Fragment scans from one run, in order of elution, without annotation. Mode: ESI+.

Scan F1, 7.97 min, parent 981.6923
MID	184.0734, 981.6951
TOP	787.6660

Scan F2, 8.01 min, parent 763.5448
LOW	116.9680, 185.0757
HIGH	184.0737
TOP	195.0357

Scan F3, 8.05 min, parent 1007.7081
MID	184.0739, 1007.7120
TOP	813.6824

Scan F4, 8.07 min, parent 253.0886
LOW	88.9377, 114.9531, 134.9791, 152.9914
HIGH	59.0638, 116.9686
TOP	195.0371

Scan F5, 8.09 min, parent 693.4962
LOW	59.0635, 313.2161, 313.2749, 339.2271, 377.2422, 576.5707
MID	295.1960
HIGH	321.2139
TOP	633.4735, 693.4924

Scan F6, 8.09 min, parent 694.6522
LOW	100.1136, 634.4791
TOP	579.5346

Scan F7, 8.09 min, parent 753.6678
LOW	59.0633, 321.2115, 377.2397, 393.2868, 634.4720, 694.5081, 724.0752
MID	633.4787
HIGH	693.4961
TOP	753.6678

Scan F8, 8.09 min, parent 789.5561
LOW	116.9691, 186.0775
MID	185.0758, 789.5626
HIGH	195.0359
TOP	184.0733

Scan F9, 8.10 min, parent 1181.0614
LOW	569.5290, 1163.8312
MID	313.2717, 339.2886, 586.5330, 595.5301, 1181.0544
TOP	551.5029, 577.5165, 612.5554

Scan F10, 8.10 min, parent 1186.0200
LOW	616.5693
HIGH	591.4959, 1186.0106
TOP	617.5071

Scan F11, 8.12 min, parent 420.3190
LOW	222.0207, 240.0285, 250.2550, 264.2681, 313.0061, 325.0441, 385.3538
MID	162.9464, 411.3153
TOP	420.3204

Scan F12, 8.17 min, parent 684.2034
LOW	207.0318, 221.0853, 267.0007, 281.0523, 359.0291, 400.9871
MID	341.0182, 355.0709, 429.0893
TOP	684.1995

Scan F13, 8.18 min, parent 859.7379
MID	184.0738, 859.7292
TOP	801.6824

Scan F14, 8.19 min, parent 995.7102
MID	184.0732, 995.7083
TOP	801.6810

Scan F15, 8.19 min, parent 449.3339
MID	116.9656, 195.0435, 196.0415, 372.0639, 419.3088
HIGH	255.1006, 419.3251, 420.3261
TOP	59.0623, 449.3397

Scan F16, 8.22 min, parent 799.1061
LOW	184.0729, 217.0187, 619.6207, 636.6303
MID	411.0478, 600.6083, 781.6691
HIGH	264.2684, 618.6162
TOP	780.6707

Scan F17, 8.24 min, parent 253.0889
LOW	88.9374, 114.9520, 134.9784, 152.9896, 253.0904
HIGH	59.0633, 116.9685
TOP	195.0367

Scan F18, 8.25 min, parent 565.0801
LOW	116.9670, 268.9475, 310.9948, 353.0433
MID	195.0356, 329.0064, 565.0818
TOP	371.0543

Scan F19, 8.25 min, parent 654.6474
LOW	262.2476, 311.2959, 525.1761, 581.2307, 593.5721, 636.6157, 636.6429
MID	59.0625, 637.2996
TOP	654.6485

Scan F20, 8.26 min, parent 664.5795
LOW	252.2692, 365.3044, 367.3185, 616.5988, 647.5541
MID	264.2681, 339.2899, 628.6023
HIGH	629.5481
TOP	646.6108

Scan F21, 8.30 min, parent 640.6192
LOW	195.0333, 340.2894, 341.2944, 342.3069, 343.3109, 371.0571, 389.0643
HIGH	622.6120
TOP	605.5363, 640.6180

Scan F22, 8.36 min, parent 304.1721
LOW	69.0359, 69.0720, 111.1198, 199.1639, 262.9916, 286.2274, 287.1431, 287.1503
MID	287.1600
TOP	113.0606

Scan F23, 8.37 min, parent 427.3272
LOW	136.9318, 180.9552, 222.0189, 232.9904, 295.2102, 418.8371
MID	162.9466, 264.2687, 418.3208
TOP	427.3263

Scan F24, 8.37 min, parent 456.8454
LOW	418.8299, 426.8163, 427.8250
MID	162.9474, 264.2682, 314.9837, 396.9857, 418.3240, 456.8438
TOP	427.3281

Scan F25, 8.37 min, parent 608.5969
LOW	254.2450, 264.2712, 268.2643, 560.5756, 572.5688
MID	250.2539, 608.5961
HIGH	236.2368
TOP	590.5839

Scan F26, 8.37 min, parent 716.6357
LOW	267.2660, 397.3317, 415.3392, 607.5715, 699.6146
MID	716.6392
HIGH	341.3052
TOP	681.5991

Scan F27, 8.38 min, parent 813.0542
LOW	184.0732, 282.2807, 602.6182, 616.6360, 650.6416, 795.6820
MID	264.2695, 614.6241
HIGH	632.6320
TOP	794.6849

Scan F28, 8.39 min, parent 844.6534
LOW	682.6696
MID	184.0728
TOP	786.5987

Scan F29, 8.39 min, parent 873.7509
MID	184.0736, 873.7503
TOP	815.6976

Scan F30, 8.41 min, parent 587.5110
LOW	195.0378, 313.2695, 314.2675, 314.2795, 522.2755, 551.4982, 552.4742
HIGH	59.0636, 552.5038
TOP	587.5127

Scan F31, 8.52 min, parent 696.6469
LOW	295.1954, 296.1948, 323.2262, 324.2296, 341.2347, 579.5284
MID	581.5381, 636.4940
HIGH	100.1127
TOP	696.6445

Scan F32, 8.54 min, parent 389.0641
LOW	134.9786, 389.0651
MID	116.9683, 371.0554
TOP	195.0364

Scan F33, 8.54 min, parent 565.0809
LOW	116.9693, 268.9538, 310.9966, 353.0415
MID	195.0367, 329.0079, 565.0834
TOP	371.0550

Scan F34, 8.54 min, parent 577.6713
HIGH	195.0476, 560.3679
TOP	116.9674, 151.1496

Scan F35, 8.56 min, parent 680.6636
LOW	381.2977, 383.3129, 435.3442, 491.4156, 575.4972, 604.6013, 607.3879, 663.4520
MID	59.0630
TOP	680.6653

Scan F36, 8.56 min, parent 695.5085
LOW	313.2063, 341.2397, 579.4549, 579.5428, 593.4878
MID	295.1949, 323.2273
HIGH	635.4927
TOP	580.5350, 695.5139

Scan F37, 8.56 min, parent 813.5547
LOW	633.6415, 672.6412
MID	795.6888
HIGH	217.0183
TOP	184.0738, 619.5248

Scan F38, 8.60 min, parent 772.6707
LOW	359.3145, 453.3576, 471.3669, 668.5198
MID	184.0737, 607.5640, 755.6379
HIGH	737.6273
TOP	341.3053, 397.3305

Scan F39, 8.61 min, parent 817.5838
LOW	116.9683, 186.0782, 759.5703, 799.6966
MID	185.0763, 817.5923
HIGH	195.0360
TOP	184.0734

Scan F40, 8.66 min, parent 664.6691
LOW	278.2858, 279.2878, 368.3910, 606.6288, 628.6202, 629.5444
MID	59.0630, 647.5428
HIGH	646.6387
TOP	664.6666

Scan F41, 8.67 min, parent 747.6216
LOW	59.0620, 184.0757, 280.2651, 433.3528, 600.6150, 612.5973, 687.5176
MID	262.2525
HIGH	648.6237
TOP	630.6172

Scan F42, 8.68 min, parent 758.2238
LOW	221.0848, 299.0610, 341.0171, 355.0680, 415.0369, 429.0859
MID	184.0729, 281.0509, 503.1042
TOP	758.2186

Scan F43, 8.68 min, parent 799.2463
LOW	59.0620, 184.0731, 393.0390, 587.0624, 760.5801, 781.0762
HIGH	217.0176, 605.0735, 799.2462
TOP	411.0460

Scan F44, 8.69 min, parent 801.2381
LOW	59.0625, 217.0199, 218.0177, 411.0476, 412.0504, 413.0461, 413.0584, 783.0776
HIGH	184.0726
TOP	801.2429

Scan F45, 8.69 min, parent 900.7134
LOW	59.0623, 184.0728, 695.6249, 840.6829, 842.6638
MID	195.0354, 706.6847, 717.6171
TOP	253.0885, 841.6058

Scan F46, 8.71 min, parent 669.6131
LOW	264.2678, 282.2782, 283.2826, 300.2918, 301.2933, 318.2981, 634.5790
MID	633.6375
HIGH	59.0630
TOP	651.6456

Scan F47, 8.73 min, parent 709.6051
LOW	309.2072, 327.2257
MID	323.2283, 579.5431, 649.5230, 651.6590, 667.5311
HIGH	59.0627, 649.5007
TOP	709.6044

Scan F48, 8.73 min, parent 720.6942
LOW	184.0721, 264.2708, 605.5438, 635.5396, 644.6226, 644.6486, 661.5317
MID	59.0630, 579.5344
TOP	720.6968

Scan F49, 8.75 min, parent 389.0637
LOW	134.9788, 152.9885, 389.0655
MID	116.9682, 371.0544
TOP	195.0365

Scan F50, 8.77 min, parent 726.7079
LOW	287.2316, 467.4246, 481.3939, 495.4538, 543.4933, 551.5007, 621.6304, 632.6540
MID	59.0629
TOP	726.7047

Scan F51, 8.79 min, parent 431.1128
LOW	134.9795, 431.1119
MID	116.9682
HIGH	195.0360
TOP	237.0830

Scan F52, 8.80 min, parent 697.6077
LOW	293.2095, 311.2193, 580.5262, 582.5494, 680.4238, 680.5667
MID	59.0628, 369.3517, 370.3538
TOP	697.6095

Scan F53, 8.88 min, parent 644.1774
LOW	607.5638, 626.5795, 627.5807
MID	343.3109
HIGH	341.3049, 342.3085, 609.5712
TOP	608.5671

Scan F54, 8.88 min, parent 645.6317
LOW	341.3051, 608.5674, 609.5685, 628.5834
MID	342.3082, 343.3113, 344.3144
TOP	610.5738

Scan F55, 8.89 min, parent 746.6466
LOW	197.0861, 664.5110
MID	339.2818, 647.5660, 664.5243, 711.6458, 729.5957
HIGH	184.0742, 607.5615
TOP	122.0815

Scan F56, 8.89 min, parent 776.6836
LOW	184.0738, 605.6913, 625.5762
MID	135.1011, 152.1277, 341.3038
HIGH	642.6035
TOP	607.5629

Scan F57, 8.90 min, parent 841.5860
LOW	184.0745, 723.5483
HIGH	217.0176
TOP	647.5546, 841.5789

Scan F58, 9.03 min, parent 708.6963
LOW	264.2668, 409.3294, 411.3465, 435.3446, 549.4874, 575.5035, 632.6318, 650.6459
MID	59.0624
TOP	708.6947

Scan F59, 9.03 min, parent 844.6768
LOW	116.9668, 185.0772, 632.6280, 659.5999, 703.6535, 784.4707
MID	184.0721, 786.6000
TOP	195.0350

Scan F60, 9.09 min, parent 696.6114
LOW	437.3588, 661.6080
MID	339.2899, 341.3081, 397.3305, 423.3468
HIGH	369.3517, 678.6734
TOP	581.5398, 696.6124

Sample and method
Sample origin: Homo sapiens
Study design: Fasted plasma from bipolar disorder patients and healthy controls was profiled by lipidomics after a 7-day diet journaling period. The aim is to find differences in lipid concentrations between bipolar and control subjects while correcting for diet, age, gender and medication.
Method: positive mode QTOF
Clinical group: bipolar disorder (type I)
Material: fasted plasma
Dataset: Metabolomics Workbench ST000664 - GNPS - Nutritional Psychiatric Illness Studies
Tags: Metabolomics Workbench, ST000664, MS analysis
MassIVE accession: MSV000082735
